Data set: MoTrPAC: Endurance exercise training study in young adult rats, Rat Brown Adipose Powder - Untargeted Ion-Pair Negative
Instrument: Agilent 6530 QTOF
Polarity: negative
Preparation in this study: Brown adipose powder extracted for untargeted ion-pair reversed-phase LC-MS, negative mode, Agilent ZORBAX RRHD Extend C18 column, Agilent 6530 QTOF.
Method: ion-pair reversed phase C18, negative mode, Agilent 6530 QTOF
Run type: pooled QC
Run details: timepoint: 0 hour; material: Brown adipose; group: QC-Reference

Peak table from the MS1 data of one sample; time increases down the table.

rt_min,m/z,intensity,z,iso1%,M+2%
13.58,449.003,2.2e3,-,-,-
13.58,872.052,2.0e3,-,-,-
13.58,832.060,1.9e3,-,-,-
13.58,572.013,1.8e3,-,-,-
13.60,711.034,6.3e3,-,-,-
13.60,687.031,5.6e3,1,61,88
13.60,697.034,5.6e3,-,-,-
13.60,787.045,4.8e3,1,56,98
13.60,761.041,4.8e3,1,71,101
13.60,623.018,4.6e3,-,-,-
13.60,811.050,3.8e3,-,-,-
13.60,533.006,3.5e3,1,38,-
13.60,720.046,3.1e3,-,-,-
13.60,684.038,3.1e3,-,-,-
13.60,620.031,3.1e3,-,-,-
13.60,532.111,3.0e3,-,-,-
13.60,822.047,2.4e3,-,-,-
13.60,879.061,2.3e3,-,-,-
13.60,897.054,1.7e3,-,-,-
13.62,707.036,5.1e3,1,71,-
13.62,719.034,5.0e3,1,55,-
13.62,771.043,4.9e3,-,-,-
13.62,716.043,3.6e3,-,-,-
13.62,704.047,3.0e3,-,-,-
13.62,513.008,2.9e3,-,-,-
13.62,620.021,2.3e3,-,-,-
13.62,664.354,2.2e3,-,-,-
13.62,867.063,2.1e3,-,-,-
13.62,840.051,2.0e3,-,-,-
13.62,448.995,1.9e3,-,-,-
13.62,538.008,1.7e3,-,-,-
13.63,675.033,5.8e3,1,58,-
13.63,745.033,5.4e3,1,54,-
13.63,825.048,3.4e3,-,-,-
13.63,674.041,3.3e3,-,-,-
13.63,826.038,3.0e3,-,-,-
13.63,734.046,3.0e3,-,-,-
13.63,812.042,2.9e3,-,-,-
13.63,686.045,2.8e3,-,-,-
13.63,768.051,2.7e3,-,-,-
13.63,857.059,2.6e3,1,71,-
13.63,493.006,2.4e3,-,-,-
13.63,896.980,2.1e3,-,-,-
13.63,844.059,1.9e3,-,-,-
13.63,877.053,1.8e3,-,-,-
13.65,727.033,5.9e3,1,56,-
13.65,723.037,4.8e3,-,-,-
13.65,445.199,4.6e3,-,-,-
13.65,635.019,4.6e3,1,51,-
13.65,753.042,4.5e3,-,-,-
13.65,666.036,3.5e3,-,-,-
13.65,658.040,3.4e3,-,-,-
13.65,726.041,3.3e3,-,-,-
13.65,722.042,3.2e3,-,-,-
13.65,660.044,3.1e3,-,-,-
13.65,682.031,3.1e3,-,-,-
13.65,700.033,3.0e3,-,-,-
13.65,818.060,2.8e3,-,-,-
13.65,800.059,2.4e3,-,-,-
13.65,806.053,2.3e3,-,-,-
13.67,1166.696,7.2e3,-,-,-
13.67,785.046,4.3e3,-,-,-
13.67,673.024,4.1e3,-,-,-
13.67,633.021,4.1e3,-,-,-
13.67,775.034,3.9e3,-,-,-
13.67,430.292,3.7e3,-,-,-
13.67,780.051,3.1e3,-,-,-
13.67,718.039,3.0e3,-,-,-
13.67,732.050,2.8e3,-,-,-
13.67,802.051,2.6e3,-,-,-
13.67,616.026,2.4e3,-,-,-
13.67,475.000,2.2e3,-,-,-
13.67,850.062,1.8e3,-,-,-
13.67,901.070,1.8e3,-,-,-
13.68,695.031,6.3e3,1,52,-
13.68,765.041,5.0e3,1,60,-
13.68,359.185,4.6e3,-,-,-
13.68,565.012,3.5e3,-,-,-
13.68,694.043,3.3e3,-,-,-
13.68,664.032,3.3e3,-,-,-
13.68,740.044,3.3e3,-,-,-
13.68,804.055,3.2e3,-,-,-
13.68,829.055,3.2e3,1,64,102
13.68,772.050,3.0e3,-,-,-
13.68,784.052,2.9e3,-,-,-
13.68,748.047,2.9e3,-,-,-
13.68,459.092,2.7e3,-,-,-
13.68,588.021,2.5e3,-,-,-
13.68,848.060,2.5e3,-,-,-
13.68,698.050,2.4e3,-,-,-
13.68,824.057,2.3e3,-,-,-
13.68,887.062,2.2e3,-,-,-
13.68,602.018,2.1e3,-,-,-
13.68,820.052,2.1e3,-,-,-
13.68,550.008,1.8e3,-,-,-
13.70,557.007,2.9e3,-,-,-
13.70,798.053,2.8e3,-,-,-
13.70,730.036,2.8e3,-,-,-
13.70,680.029,2.8e3,-,-,-
13.70,764.048,2.7e3,-,-,-
13.70,614.020,2.5e3,-,-,-
13.70,574.017,1.9e3,-,-,-
13.72,751.031,5.0e3,-,-,-
13.72,603.012,3.9e3,-,-,-
13.72,712.043,3.3e3,-,-,-
13.72,714.040,3.2e3,-,-,-
13.72,724.043,3.2e3,-,-,-
13.72,834.051,3.1e3,-,-,-
13.72,756.049,3.1e3,-,-,-
13.72,650.023,3.0e3,-,-,-
13.72,766.044,2.9e3,-,-,-
13.72,648.030,2.8e3,-,-,-
13.72,660.034,2.7e3,-,-,-
13.72,500.251,2.6e3,-,-,-
13.73,750.052,2.8e3,-,-,-
13.73,846.060,2.1e3,-,-,-
13.73,856.068,2.0e3,-,-,-
13.73,840.062,1.9e3,-,-,-
13.75,868.064,5.1e3,-,-,-
13.75,667.022,4.0e3,-,-,-
13.75,643.020,3.5e3,-,-,-
13.75,856.057,2.0e3,-,-,-
13.77,703.031,3.8e3,-,-,-
13.77,551.005,2.8e3,-,-,-
13.77,62.986,2.6e3,-,-,-
13.77,445.302,2.2e3,-,-,-
13.77,862.066,2.1e3,-,-,-
13.77,352.245,1.8e3,-,-,-
13.77,860.062,1.8e3,-,-,-
13.78,515.315,5.2e3,-,-,-
13.78,141.017,5.0e3,-,-,-
13.78,525.342,4.7e3,-,-,-
13.78,621.362,4.5e3,-,-,-
13.78,782.480,4.5e3,1,45,-
13.78,796.495,4.1e3,1,54,-
13.78,63.993,4.0e3,-,-,-
13.78,744.042,2.8e3,-,-,-
13.78,778.045,2.7e3,-,-,-
13.78,662.029,2.6e3,-,-,-
13.78,472.250,2.4e3,-,-,-
13.78,580.392,2.3e3,-,-,-
13.78,712.413,2.2e3,-,-,-
13.80,323.186,3.0e3,-,-,-
13.80,720.047,2.5e3,-,-,-
13.80,624.020,2.3e3,-,-,-
13.80,865.064,1.9e3,-,-,-
13.82,688.028,2.9e3,-,-,-
13.82,648.021,2.0e3,-,-,-
13.83,800.048,2.5e3,-,-,-
13.83,563.011,2.3e3,-,-,-
13.83,792.054,2.2e3,-,-,-
13.83,596.020,1.9e3,-,-,-
13.85,496.304,5.2e3,-,-,-
13.85,591.008,2.9e3,-,-,-
13.85,653.014,2.7e3,-,-,-
13.85,786.060,2.6e3,-,-,-
13.85,694.033,2.3e3,-,-,-
13.85,855.039,1.8e3,-,-,-
13.85,903.045,1.7e3,-,-,-
13.87,953.044,4.9e3,-,-,-
13.87,1038.020,4.7e3,-,-,-
13.87,391.288,2.7e3,-,-,-
13.87,631.013,2.5e3,-,-,-
13.87,696.027,2.1e3,-,-,-
13.87,854.064,2.1e3,-,-,-
13.87,850.053,1.8e3,-,-,-
13.88,407.279,5.6e3,-,-,-
13.88,328.198,4.1e3,-,-,-
13.88,776.041,2.6e3,-,-,-
13.88,561.010,2.0e3,-,-,-
13.88,784.065,2.0e3,-,-,-
13.88,843.045,1.9e3,-,-,-
13.92,231.943,7.1e3,-,-,-
13.92,1123.001,4.1e3,-,-,-
13.92,426.260,3.6e3,-,-,-
13.92,705.023,2.8e3,-,-,-
13.92,682.023,2.6e3,-,-,-
13.92,467.286,2.6e3,-,-,-
13.92,1193.062,2.3e3,-,-,-
13.92,836.058,2.2e3,-,-,-
13.92,770.045,2.1e3,-,-,-
13.92,1029.042,2.0e3,-,-,-
13.92,1001.048,2.0e3,-,-,-
13.92,985.022,1.9e3,-,-,-
13.92,947.045,1.8e3,-,-,-
13.92,1077.052,1.8e3,-,-,-
13.92,672.026,1.8e3,-,-,-
13.92,911.018,1.7e3,-,-,-
13.93,471.263,4.6e3,-,-,-
13.93,1089.045,2.4e3,-,-,-
13.93,1075.046,2.4e3,-,-,-
13.93,1131.051,2.4e3,-,-,-
13.93,1173.060,2.2e3,-,-,-
13.93,1039.229,2.2e3,-,-,-
13.93,1133.054,2.2e3,-,-,-
13.93,1039.031,2.1e3,-,-,-
13.93,1159.060,2.0e3,-,-,-
13.93,1191.061,2.0e3,-,-,-
13.93,919.027,1.9e3,-,-,-
13.93,955.046,1.9e3,-,-,-
